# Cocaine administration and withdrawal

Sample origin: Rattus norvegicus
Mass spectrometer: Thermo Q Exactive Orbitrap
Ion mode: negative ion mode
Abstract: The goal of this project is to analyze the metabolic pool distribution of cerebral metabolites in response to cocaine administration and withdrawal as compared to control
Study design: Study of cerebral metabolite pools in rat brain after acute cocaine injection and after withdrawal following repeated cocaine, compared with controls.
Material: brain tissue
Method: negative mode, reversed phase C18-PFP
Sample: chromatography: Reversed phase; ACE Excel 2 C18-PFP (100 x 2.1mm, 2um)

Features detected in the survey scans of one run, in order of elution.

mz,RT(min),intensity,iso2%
940.9,0.61,2.7e4,-
618.8,0.61,2.6e4,-
666.8,0.61,2.5e4,-
658.9,0.61,2.5e4,-
750.9,0.61,2.5e4,-
928.0,0.61,2.3e4,-
241.1,0.61,2.1e4,-
975.7,0.61,2.1e4,-
894.8,0.61,2.0e4,-
801.8,0.61,2.0e4,-
994.9,0.61,1.9e4,-
127.1,0.61,1.8e4,-
764.3,0.61,1.6e4,-
906.1,0.61,1.6e4,-
926.9,0.61,1.1e4,-
905.3,0.61,1.1e4,-
805.9,0.61,1.1e4,-
997.0,0.61,9.1e3,-
824.0,0.61,7.4e3,-
919.8,0.61,6.9e3,-
853.8,0.61,6.7e3,-
547.9,0.62,3.7e4,-
646.9,0.62,3.4e4,-
541.9,0.62,3.2e4,-
228.1,0.62,3.2e4,-
257.2,0.62,3.1e4,-
689.0,0.62,3.0e4,-
836.0,0.62,2.8e4,-
610.0,0.62,2.6e4,-
159.0,0.62,2.3e4,-
885.0,0.62,2.2e4,-
939.0,0.62,2.2e4,-
483.9,0.62,2.2e4,-
731.0,0.62,2.1e4,-
775.0,0.62,1.9e4,-
160.0,0.62,1.9e4,-
176.0,0.62,1.8e4,-
891.0,0.62,1.3e4,-
747.1,0.62,1.1e4,-
930.7,0.62,1.1e4,-
369.2,0.62,1.1e4,-
707.8,0.62,1.0e4,-
178.2,0.62,8.0e3,-
232.1,0.62,2.9e4,-
711.9,0.62,2.6e4,-
392.8,0.62,5.8e3,-
307.1,0.63,3.4e4,-
293.1,0.63,2.5e4,-
254.1,0.63,1.4e4,-
198.0,0.63,1.4e4,-
217.1,0.64,2.8e4,-
272.0,0.64,2.5e4,-
249.0,0.64,2.5e4,-
324.0,0.64,2.2e4,-
339.0,0.64,2.1e4,-
355.1,0.64,2.0e4,-
791.1,0.64,1.7e4,-
948.0,0.64,1.4e4,-
541.5,0.64,3.7e4,-
445.1,0.64,3.6e4,-
201.0,0.64,3.4e4,-
377.0,0.64,3.4e4,-
770.8,0.64,3.2e4,-
629.0,0.64,3.1e4,-
126.0,0.64,3.1e4,-
391.9,0.64,2.9e4,-
329.9,0.64,2.9e4,-
978.1,0.64,2.9e4,-
945.1,0.64,2.9e4,-
288.1,0.64,2.7e4,-
521.9,0.64,2.7e4,-
441.9,0.64,2.6e4,-
886.8,0.64,2.5e4,-
891.7,0.64,2.5e4,-
247.1,0.64,2.5e4,-
837.0,0.64,2.5e4,-
199.0,0.64,2.5e4,-
407.9,0.64,2.5e4,-
684.8,0.64,2.4e4,-
230.1,0.64,2.3e4,-
807.1,0.64,2.3e4,-
327.1,0.64,2.3e4,-
876.5,0.64,2.2e4,-
413.1,0.64,2.2e4,-
959.8,0.64,2.2e4,-
636.9,0.64,2.1e4,-
328.2,0.64,2.1e4,-
555.1,0.64,2.1e4,-
182.1,0.64,2.1e4,-
784.0,0.64,2.1e4,-
955.7,0.64,2.0e4,-
911.3,0.64,1.9e4,-
971.9,0.64,1.9e4,-
455.9,0.64,1.9e4,-
266.2,0.64,1.9e4,-
816.9,0.64,1.9e4,-
740.8,0.64,1.9e4,-
223.1,0.64,1.9e4,-
481.9,0.64,1.9e4,-
501.6,0.64,1.9e4,-
618.0,0.64,1.9e4,-
434.2,0.64,1.8e4,-
778.5,0.64,1.8e4,-
456.9,0.64,1.8e4,-
789.9,0.64,1.7e4,-
478.0,0.64,1.7e4,-
997.7,0.64,1.5e4,-
382.0,0.65,3.9e4,-
488.9,0.65,3.6e4,-
826.8,0.65,3.6e4,-
467.0,0.65,3.5e4,-
545.9,0.65,3.3e4,-
614.9,0.65,3.2e4,-
953.1,0.65,3.2e4,-
600.9,0.65,3.1e4,-
841.9,0.65,3.0e4,-
787.8,0.65,3.0e4,-
557.8,0.65,3.0e4,-
284.1,0.65,3.0e4,-
757.0,0.65,2.9e4,-
969.0,0.65,2.9e4,-
863.8,0.65,2.8e4,-
805.0,0.65,2.8e4,-
583.8,0.65,2.8e4,-
847.9,0.65,2.7e4,-
418.9,0.65,2.7e4,-
733.7,0.65,2.6e4,-
525.9,0.65,2.6e4,-
765.9,0.65,2.6e4,-
448.9,0.65,2.6e4,-
473.7,0.65,2.5e4,-
710.9,0.65,2.4e4,-
651.8,0.65,2.4e4,-
535.0,0.65,2.4e4,-
620.5,0.65,2.4e4,-
935.0,0.65,2.4e4,-
507.9,0.65,2.3e4,-
988.9,0.65,2.3e4,-
425.9,0.65,2.3e4,-
572.9,0.65,2.2e4,-
490.8,0.65,2.2e4,-
815.7,0.65,2.2e4,-
511.0,0.65,2.2e4,-
489.8,0.65,2.2e4,-
471.0,0.65,2.1e4,-
820.9,0.65,2.1e4,-
673.9,0.65,2.1e4,-
551.0,0.65,2.1e4,-
913.9,0.65,2.1e4,-
921.8,0.65,2.1e4,-
742.2,0.65,2.0e4,-
641.8,0.65,2.0e4,-
770.0,0.65,2.0e4,-
764.0,0.65,2.0e4,-
690.7,0.65,2.0e4,-
424.0,0.65,1.9e4,-
721.9,0.65,1.9e4,-
819.8,0.65,1.9e4,-
624.2,0.65,1.9e4,-
491.9,0.65,1.8e4,-
712.8,0.65,1.8e4,-
578.1,0.65,1.8e4,-
570.1,0.65,1.8e4,-
992.8,0.65,1.8e4,-
847.0,0.65,1.8e4,-
627.1,0.65,1.8e4,-
439.9,0.65,1.7e4,-
898.0,0.65,1.7e4,-
532.8,0.65,1.7e4,-
719.7,0.65,1.7e4,-
737.8,0.65,1.7e4,-
586.6,0.65,1.6e4,-
623.2,0.65,1.6e4,-
556.6,0.65,1.5e4,-
486.9,0.65,1.5e4,-
563.8,0.65,1.5e4,-
479.1,0.65,1.5e4,-
485.0,0.65,1.2e4,-
717.9,0.65,1.1e4,-
985.5,0.66,3.4e4,-
466.1,0.66,3.3e4,-
439.0,0.66,3.2e4,-
291.1,0.66,3.1e4,-
915.9,0.66,3.0e4,-
950.0,0.66,2.8e4,-
851.3,0.66,2.8e4,-
923.0,0.66,2.8e4,-
612.1,0.66,2.6e4,-
413.9,0.66,2.6e4,-
941.6,0.66,2.6e4,-
416.0,0.66,2.5e4,-
552.2,0.66,2.4e4,-
693.0,0.66,2.4e4,-
212.0,0.66,2.3e4,-
806.5,0.66,2.3e4,-
929.9,0.66,2.3e4,-
630.2,0.66,2.3e4,-
647.9,0.66,2.2e4,-
485.9,0.66,2.2e4,-
854.7,0.66,2.2e4,-
680.8,0.66,2.2e4,-
932.9,0.66,2.1e4,-
883.8,0.66,2.1e4,-
542.8,0.66,2.1e4,-
912.1,0.66,2.1e4,-
668.8,0.66,2.1e4,-
457.9,0.66,2.0e4,-
595.9,0.66,2.0e4,-
595.0,0.66,2.0e4,-
428.1,0.66,2.0e4,-
663.1,0.66,2.0e4,-
275.1,0.66,2.0e4,-
797.8,0.66,2.0e4,-
602.9,0.66,1.9e4,-
520.9,0.66,1.9e4,-
687.7,0.66,1.9e4,-
871.9,0.66,1.9e4,-
773.8,0.66,1.8e4,-
850.2,0.66,1.8e4,-
785.4,0.66,1.8e4,-
533.8,0.66,1.6e4,-
967.1,0.66,1.4e4,-
494.9,0.66,1.4e4,-
782.0,0.66,1.3e4,-
878.0,0.66,1.3e4,-
504.1,0.66,1.3e4,-
835.1,0.66,1.3e4,-
705.7,0.66,1.2e4,-
762.1,0.66,1.1e4,-
422.9,0.66,3.6e4,-
130.1,0.66,3.5e4,-
443.0,0.66,3.5e4,-
410.0,0.66,3.4e4,-
331.0,0.66,3.1e4,-
393.1,0.66,3.1e4,-
703.5,0.66,2.9e4,-
974.0,0.66,2.9e4,-
472.1,0.66,2.8e4,-
310.1,0.66,2.8e4,-
967.9,0.66,2.7e4,-
749.9,0.66,2.7e4,-
250.2,0.66,2.7e4,-
317.1,0.66,2.5e4,-
691.9,0.66,2.4e4,-
761.7,0.66,2.4e4,-
409.0,0.66,2.4e4,-
675.0,0.66,2.3e4,-
560.9,0.66,2.1e4,-
857.1,0.66,2.1e4,-
937.2,0.66,2.1e4,-
662.1,0.66,2.0e4,-
203.0,0.66,2.0e4,-
839.1,0.66,2.0e4,-
414.9,0.66,1.9e4,-
843.8,0.66,1.9e4,-
899.3,0.66,1.9e4,-
390.1,0.66,1.8e4,-
653.8,0.66,1.8e4,-
758.9,0.66,1.8e4,-
767.9,0.66,1.8e4,-
580.0,0.66,1.8e4,-
925.2,0.66,1.7e4,-
860.8,0.66,1.6e4,-
902.6,0.66,1.5e4,-
468.8,0.66,1.5e4,-
972.8,0.66,1.5e4,-
808.6,0.66,1.4e4,-
738.8,0.66,1.4e4,-
742.8,0.66,1.4e4,-
544.9,0.66,1.3e4,-
459.0,0.66,1.2e4,-
931.9,0.66,1.2e4,-
809.9,0.66,1.1e4,-
371.1,0.67,3.9e4,-
149.1,0.67,3.3e4,-
526.9,0.67,3.2e4,-
946.8,0.67,2.8e4,-
339.9,0.67,2.8e4,-
299.0,0.67,2.7e4,-
979.7,0.67,2.7e4,-
748.5,0.67,2.5e4,-
958.8,0.67,2.4e4,-
231.1,0.67,2.4e4,-
993.4,0.67,2.4e4,-
153.1,0.67,2.3e4,-
772.6,0.67,2.3e4,-
452.0,0.67,2.3e4,-
593.3,0.67,2.2e4,-
613.9,0.67,2.2e4,-
832.7,0.67,2.2e4,-
542.5,0.67,2.1e4,-
923.7,0.67,2.1e4,-
854.2,0.67,2.1e4,-
432.8,0.67,2.1e4,-
821.8,0.67,2.0e4,-
926.0,0.67,2.0e4,-
822.6,0.67,1.9e4,-
226.0,0.67,1.8e4,-
581.8,0.67,1.7e4,-
632.0,0.67,1.6e4,-
516.9,0.67,1.6e4,-
695.9,0.67,1.3e4,-
106.1,0.67,1.2e4,-
337.0,0.68,3.2e4,-
320.9,0.68,2.8e4,-
264.0,0.68,2.5e4,-
103.0,0.68,2.4e4,-
936.2,0.68,2.1e4,-
743.7,0.68,1.9e4,-
277.0,0.68,1.9e4,-
274.2,0.68,1.9e4,-
248.0,0.68,1.8e4,-
751.9,0.68,1.8e4,-
685.9,0.68,1.3e4,-
568.9,0.69,3.3e4,-
368.9,0.69,2.8e4,-
369.9,0.69,2.7e4,-
417.0,0.69,2.6e4,-
430.1,0.69,2.4e4,-
749.3,0.69,2.2e4,-
768.9,0.69,1.9e4,-
590.6,0.69,1.6e4,-
588.1,0.69,1.6e4,-
257.0,0.69,1.5e4,-
448.0,0.69,1.2e4,-
752.9,0.69,3.8e4,-
379.0,0.69,3.7e4,-
189.0,0.69,3.3e4,-
562.9,0.69,3.0e4,-
302.2,0.69,2.9e4,-
553.0,0.69,2.9e4,-
205.1,0.69,2.5e4,-
579.0,0.69,1.7e4,-
876.0,0.69,1.6e4,-
866.8,0.69,1.6e4,-
541.8,0.69,1.5e4,-
926.9,0.69,1.2e4,-
665.8,0.69,1.2e4,-
524.3,0.70,3.3e4,-
502.0,0.70,3.3e4,-
920.8,0.70,3.1e4,-
872.8,0.70,2.6e4,-
698.8,0.70,2.5e4,-
543.8,0.70,1.9e4,-
537.0,0.70,1.5e4,-
891.0,0.70,1.3e4,-
529.3,0.70,8.4e3,-
882.6,0.70,3.7e4,-
531.0,0.70,3.6e4,-
676.2,0.70,3.5e4,-
692.6,0.70,2.8e4,-
895.0,0.70,1.8e4,-
688.9,0.70,1.7e4,-
271.2,0.70,8.8e3,-
721.0,0.71,3.4e4,-
704.9,0.71,2.5e4,-
322.0,0.71,2.5e4,-
291.0,0.71,2.4e4,-
708.8,0.71,1.8e4,-
878.9,0.71,1.2e4,-
539.3,0.71,6.8e3,-
518.1,0.71,6.4e3,-
355.1,0.72,2.2e4,-
523.1,0.72,1.2e4,-
612.0,0.72,1.1e4,-
954.1,0.72,9.8e3,-
211.1,0.72,9.2e3,-
838.7,0.72,8.3e3,-
697.1,0.72,8.0e3,-
671.1,0.73,2.8e4,-
423.3,0.73,1.1e4,-
896.0,0.73,7.7e3,-
668.1,0.73,5.6e3,-
283.2,0.73,1.4e4,-
188.2,0.73,7.3e3,-
707.1,0.73,6.9e3,-
856.3,0.73,6.3e3,-
787.1,0.73,5.7e3,-
100.0,0.74,1.8e4,-
440.3,0.74,1.0e4,-
142.0,0.74,8.8e3,-
441.0,0.75,3.0e4,-
658.1,0.75,2.0e4,-
723.8,0.75,1.6e4,-
160.1,0.75,9.4e3,-
381.2,0.75,8.5e3,-
538.2,0.75,6.4e3,-
486.1,0.75,6.3e3,-
159.1,0.75,1.8e4,-
365.2,0.75,1.7e4,-
233.2,0.75,1.2e4,-
374.4,0.75,1.0e4,-
382.0,0.75,9.8e3,-
202.1,0.75,8.6e3,-
446.0,0.75,8.0e3,-
203.1,0.75,7.9e3,-
225.1,0.76,2.5e4,-
316.1,0.76,2.4e4,-
850.9,0.76,6.0e3,-
498.9,0.76,5.6e3,-
